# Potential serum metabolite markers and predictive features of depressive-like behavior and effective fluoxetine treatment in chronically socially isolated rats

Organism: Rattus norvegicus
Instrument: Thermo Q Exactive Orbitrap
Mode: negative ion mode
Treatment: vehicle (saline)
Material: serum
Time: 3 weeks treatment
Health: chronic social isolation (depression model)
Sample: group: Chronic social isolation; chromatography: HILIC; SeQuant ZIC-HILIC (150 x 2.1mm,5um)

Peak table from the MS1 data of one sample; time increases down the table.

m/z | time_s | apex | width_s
122.0737 | 934 | 8.5e3 | 17
89.0473 | 937 | 6.5e4 | 36
180.9005 | 937 | 2.7e4 | 119
338.9794 | 937 | 1.4e4 | 69
132.8691 | 940 | 4.3e5 | 36
116.9085 | 940 | 1.8e5 | 26
118.9054 | 940 | 1.6e5 | 43
96.9608 | 940 | 1.4e5 | 20
71.0140 | 940 | 1.0e5 | 26
244.1303 | 940 | 5.1e4 | 20
121.9454 | 940 | 2.3e4 | 92
80.9172 | 940 | 9.3e3 | 112
126.8823 | 944 | 5.3e4 | 76
302.1469 | 944 | 4.4e4 | 13
128.8794 | 944 | 3.5e4 | 76
180.9184 | 944 | 3.3e4 | 40
284.1617 | 944 | 2.2e4 | 33
75.0090 | 947 | 3.4e5 | 10
172.1102 | 947 | 1.7e5 | 13
89.0156 | 947 | 4.6e4 | 16
170.8342 | 947 | 4.5e4 | 20
145.0994 | 947 | 3.2e4 | 20
172.8686 | 947 | 2.6e4 | 72
197.8905 | 947 | 2.3e4 | 40
241.9165 | 947 | 1.7e4 | 33
164.8370 | 950 | 4.6e5 | 16
189.8589 | 950 | 4.0e5 | 16
159.8797 | 950 | 1.9e5 | 16
98.9568 | 950 | 1.8e5 | 16
141.8692 | 950 | 1.3e5 | 16
216.9098 | 950 | 1.1e5 | 13
161.8768 | 950 | 1.1e5 | 16
214.8806 | 950 | 8.9e4 | 13
143.8662 | 950 | 8.6e4 | 16
158.8477 | 950 | 8.6e4 | 16
164.9484 | 950 | 7.9e4 | 16
191.8559 | 950 | 6.3e4 | 16
122.8956 | 950 | 3.6e4 | 16
336.8587 | 950 | 3.3e4 | 125
201.1252 | 950 | 3.3e4 | 13
185.8665 | 950 | 3.3e4 | 16
196.8856 | 950 | 3.1e4 | 20
98.9652 | 950 | 3.0e4 | 10
168.8372 | 950 | 2.8e4 | 16
216.8775 | 950 | 2.8e4 | 13
186.9303 | 950 | 2.8e4 | 16
208.9743 | 950 | 2.6e4 | 16
97.9604 | 950 | 2.6e4 | 20
152.8962 | 950 | 2.4e4 | 16
238.8916 | 950 | 2.0e4 | 13
125.8745 | 950 | 2.0e4 | 20
172.8310 | 950 | 1.9e4 | 16
260.8732 | 950 | 1.8e4 | 16
254.9171 | 950 | 1.8e4 | 16
181.9386 | 950 | 1.7e4 | 20
232.9226 | 950 | 1.6e4 | 16
154.9198 | 950 | 1.6e4 | 16
115.9221 | 950 | 8.9e3 | 69
210.9411 | 950 | 8.3e3 | 13
101.0254 | 953 | 2.9e5 | 33
203.1045 | 953 | 5.6e4 | 13
183.8490 | 953 | 5.0e4 | 16
185.8460 | 953 | 2.9e4 | 16
264.8723 | 953 | 1.1e4 | 16
94.0395 | 953 | 8.7e3 | 36
163.0410 | 953 | 7.6e3 | 102
132.8691 | 957 | 3.9e5 | 10
187.1208 | 957 | 1.3e5 | 23
178.9212 | 957 | 8.7e4 | 82
274.1409 | 957 | 8.7e4 | 13
170.8718 | 957 | 4.8e4 | 76
214.8977 | 957 | 4.3e4 | 33
216.8945 | 957 | 2.6e4 | 33
138.8614 | 957 | 2.2e4 | 20
232.9356 | 957 | 1.3e4 | 16
240.9111 | 957 | 1.2e4 | 36
122.0342 | 957 | 8.4e3 | 112
75.0089 | 960 | 4.2e5 | 20
126.9372 | 960 | 3.8e5 | 99
146.9671 | 960 | 2.9e5 | 13
128.9343 | 960 | 2.6e5 | 53
119.9483 | 960 | 3.7e4 | 10
215.0335 | 960 | 3.4e4 | 16
77.0156 | 960 | 1.2e4 | 46
152.0363 | 960 | 8.2e3 | 240
165.0313 | 960 | 7.6e3 | 112
89.0028 | 963 | 7.0e4 | 29
100.0050 | 963 | 1.8e4 | 594
128.0543 | 963 | 8.5e3 | 198
68.9957 | 963 | 8.1e3 | 59
119.0264 | 963 | 7.7e3 | 171
135.0311 | 967 | 2.2e5 | 20
195.0516 | 967 | 2.1e5 | 20
165.0413 | 967 | 1.8e5 | 92
137.0367 | 967 | 1.6e5 | 10
131.0726 | 967 | 1.3e5 | 231
117.0571 | 967 | 1.2e5 | 766
239.0401 | 967 | 8.7e4 | 26
274.0115 | 967 | 8.4e4 | 16
212.0214 | 967 | 4.9e4 | 23
154.0522 | 967 | 3.0e4 | 13
222.0377 | 967 | 2.5e4 | 13
185.1190 | 967 | 2.3e4 | 59
290.0370 | 967 | 2.1e4 | 23
252.0297 | 967 | 2.1e4 | 13
243.9582 | 967 | 1.9e4 | 23
172.0988 | 967 | 1.4e4 | 89
75.0096 | 967 | 9.8e3 | 20
272.0889 | 967 | 9.2e3 | 43
110.0737 | 970 | 5.2e5 | 13
331.1136 | 970 | 4.6e5 | 13
155.0604 | 970 | 4.4e5 | 13
222.0500 | 970 | 3.3e5 | 20
162.0711 | 970 | 3.2e5 | 13
318.1427 | 970 | 2.8e5 | 13
217.0582 | 970 | 2.0e5 | 20
253.9871 | 970 | 1.5e5 | 16
118.0816 | 970 | 1.4e5 | 13
340.1247 | 970 | 1.4e5 | 13
118.0424 | 970 | 1.3e5 | 13
136.0528 | 970 | 1.1e5 | 13
133.0155 | 970 | 1.1e5 | 16
162.0772 | 970 | 1.1e5 | 13
93.0466 | 970 | 9.4e4 | 13
89.0467 | 970 | 6.9e4 | 16
147.0312 | 970 | 6.9e4 | 16
231.0611 | 970 | 5.9e4 | 16
190.0397 | 970 | 5.2e4 | 20
508.1650 | 970 | 4.8e4 | 13
294.9898 | 970 | 4.7e4 | 13
108.0579 | 970 | 4.6e4 | 13
363.0508 | 970 | 4.6e4 | 13
282.0054 | 970 | 4.4e4 | 13
100.0576 | 970 | 4.3e4 | 13
399.1006 | 970 | 3.9e4 | 16
268.0548 | 970 | 3.7e4 | 13
116.0366 | 970 | 3.6e4 | 614
109.0420 | 970 | 3.4e4 | 39
284.0024 | 970 | 3.2e4 | 13
518.1200 | 970 | 3.2e4 | 13
209.9977 | 970 | 3.0e4 | 13
226.0700 | 970 | 2.9e4 | 13
315.9662 | 970 | 2.9e4 | 13
244.0939 | 970 | 2.7e4 | 16
192.0367 | 970 | 2.3e4 | 13
255.9876 | 970 | 2.1e4 | 13
262.9979 | 970 | 2.1e4 | 20
133.0519 | 970 | 2.0e4 | 92
379.0502 | 970 | 2.0e4 | 16
408.1118 | 970 | 1.7e4 | 13
127.0413 | 970 | 1.7e4 | 165
389.0717 | 970 | 1.5e4 | 13
157.0516 | 970 | 1.4e4 | 184
165.0203 | 970 | 1.4e4 | 23
268.0422 | 970 | 1.3e4 | 16
283.0226 | 970 | 1.1e4 | 13
160.0414 | 970 | 1.1e4 | 36
216.1357 | 973 | 1.6e4 | 13
176.0449 | 973 | 1.4e4 | 23
127.0046 | 973 | 1.2e4 | 16
207.9318 | 973 | 8.2e3 | 29
164.0363 | 973 | 8.1e3 | 66
71.0139 | 976 | 1.4e5 | 76
214.0184 | 976 | 1.9e4 | 23
248.0511 | 976 | 1.6e4 | 20
89.0224 | 980 | 3.1e5 | 62
146.9671 | 980 | 2.1e5 | 13
66.0097 | 980 | 6.0e4 | 263
266.0757 | 980 | 5.0e4 | 33
80.9752 | 980 | 2.0e4 | 310
96.9610 | 983 | 3.8e5 | 30
132.8691 | 983 | 2.1e5 | 13
134.8663 | 983 | 1.1e5 | 13
155.8752 | 983 | 8.7e4 | 13
89.0481 | 983 | 6.1e4 | 33
157.8730 | 983 | 4.6e4 | 13
258.0819 | 986 | 1.6e4 | 20
328.1743 | 986 | 1.3e4 | 13
319.2277 | 986 | 1.3e4 | 76
240.9468 | 986 | 1.2e4 | 26
199.0230 | 986 | 1.0e4 | 26
201.0387 | 989 | 3.5e5 | 20
393.2216 | 989 | 3.3e5 | 10
173.1116 | 989 | 1.7e5 | 10
269.0877 | 989 | 9.1e4 | 36
132.0807 | 989 | 6.8e4 | 13
285.1179 | 989 | 5.7e4 | 16
114.0573 | 989 | 5.2e4 | 16
383.1929 | 989 | 2.6e4 | 13
143.0724 | 989 | 2.2e4 | 132
148.0448 | 989 | 1.9e4 | 39
204.0486 | 989 | 1.4e4 | 13
77.0155 | 989 | 1.3e4 | 20
233.9304 | 989 | 1.2e4 | 66
162.0206 | 989 | 1.1e4 | 119
347.2160 | 993 | 5.0e5 | 10
174.1026 | 993 | 4.6e5 | 13
75.0090 | 993 | 4.2e5 | 46
138.0946 | 993 | 4.2e5 | 13
567.3330 | 993 | 3.4e5 | 10
